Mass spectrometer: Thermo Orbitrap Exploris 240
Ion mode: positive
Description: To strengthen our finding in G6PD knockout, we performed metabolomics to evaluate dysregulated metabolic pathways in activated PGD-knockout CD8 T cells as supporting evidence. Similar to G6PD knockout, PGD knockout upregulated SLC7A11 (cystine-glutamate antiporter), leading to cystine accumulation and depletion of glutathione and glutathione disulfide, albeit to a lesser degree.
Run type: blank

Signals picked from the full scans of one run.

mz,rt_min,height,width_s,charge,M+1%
195.103,17.17,7.5e3,52,-,-
238.228,17.19,7.2e3,31,-,-
437.345,17.19,6.4e3,44,-,-
223.117,17.19,6.3e3,34,-,-
758.222,17.19,5.5e3,36,-,-
300.215,17.22,1.0e4,26,-,-
183.078,17.22,4.9e3,8,-,-
175.119,17.25,5.2e4,58,-,-
289.256,17.25,8.1e3,91,-,-
421.335,17.25,5.1e3,16,-,-
168.068,17.27,6.9e3,88,-,-
282.173,17.27,6.4e3,195,-,-
227.200,17.27,5.9e3,71,-,-
258.170,17.27,5.6e3,11,-,-
351.158,17.27,5.1e3,31,-,-
226.180,17.27,5.0e3,18,-,-
254.975,17.30,6.0e3,13,-,-
224.095,17.30,4.9e3,37,-,-
188.006,17.33,5.8e3,35,-,-
440.890,17.33,5.6e3,80,-,-
283.185,17.33,5.5e3,29,-,-
134.073,17.33,4.9e3,13,-,-
239.141,17.35,3.1e4,44,-,-
200.200,17.35,6.1e3,69,-,-
324.899,17.35,5.0e3,28,-,-
236.928,17.35,4.9e3,20,-,-
300.190,17.38,6.4e3,11,-,-
408.259,17.38,5.7e3,42,-,-
167.048,17.38,5.6e3,31,-,-
187.224,17.38,4.5e3,16,-,-
242.972,17.41,8.1e3,123,-,-
246.074,17.41,5.9e3,23,-,-
315.253,17.41,5.7e3,39,-,-
406.243,17.41,4.9e3,13,-,-
292.175,17.44,5.0e3,54,-,-
436.247,17.44,4.9e3,15,-,-
291.071,17.46,6.4e3,97,-,-
310.131,17.46,6.3e3,41,-,-
185.046,17.46,6.1e3,44,-,-
362.217,17.46,5.7e3,64,-,-
244.190,17.46,5.6e3,57,-,-
304.284,17.46,5.6e3,16,-,-
195.135,17.49,8.2e3,85,-,-
213.148,17.49,6.7e3,73,-,-
199.132,17.49,5.1e3,28,-,-
300.191,17.49,4.7e3,16,-,-
276.180,17.52,7.1e3,134,-,-
151.100,17.52,6.7e3,23,-,-
129.091,17.52,6.0e3,20,-,-
213.112,17.52,5.3e3,23,-,-
300.215,17.54,1.0e4,24,-,-
367.189,17.57,4.6e3,16,-,-
162.968,17.60,6.7e3,62,-,-
179.106,17.60,6.5e3,158,-,-
192.105,17.74,7.3e3,148,-,-
154.907,17.74,6.7e3,13,-,-
225.034,17.76,6.3e3,11,-,-
223.117,17.76,5.7e3,50,-,-
338.217,17.76,5.5e3,10,-,-
234.097,17.76,5.4e3,8,-,-
299.137,17.76,5.1e3,15,-,-
147.076,17.79,6.5e3,68,-,-
151.100,17.79,6.5e3,26,-,-
326.196,17.79,4.8e3,11,-,-
125.071,17.82,6.9e4,8,-,-
213.123,17.82,6.1e4,8,-,-
199.107,17.82,5.6e4,8,-,-
162.076,17.82,4.6e4,11,-,-
185.092,17.82,4.5e4,10,-,-
187.107,17.82,3.6e4,11,-,-
239.142,17.82,3.4e4,48,-,-
126.055,17.82,3.2e4,6,-,-
171.112,17.82,3.1e4,11,-,-
190.107,17.82,2.3e4,10,-,-
125.107,17.82,2.3e4,13,-,-
213.159,17.82,2.2e4,13,-,-
169.097,17.82,2.1e4,10,-,-
136.075,17.82,1.9e4,16,-,-
160.133,17.82,1.6e4,13,-,-
253.175,17.82,1.2e4,42,-,-
372.259,17.82,1.0e4,149,-,-
274.165,17.82,7.3e3,80,-,-
244.154,17.82,6.5e3,16,-,-
270.170,17.82,6.3e3,79,-,-
208.118,17.82,5.9e3,74,-,-
186.168,17.82,5.9e3,33,-,-
482.872,17.84,5.9e3,31,-,-
354.898,17.84,5.6e3,34,-,-
165.965,17.90,5.1e3,36,-,-
227.658,17.95,1.4e4,64,-,-
201.159,17.95,5.1e3,17,-,-
234.097,17.98,6.2e3,20,-,-
129.091,17.98,5.1e3,16,-,-
224.048,18.01,4.9e3,15,-,-
300.216,18.03,9.5e3,21,-,-
167.048,18.03,5.3e3,19,-,-
270.170,18.06,5.5e3,27,-,-
161.133,18.06,5.4e3,28,-,-
237.979,18.09,4.8e3,13,-,-
239.141,18.12,2.1e4,90,-,-
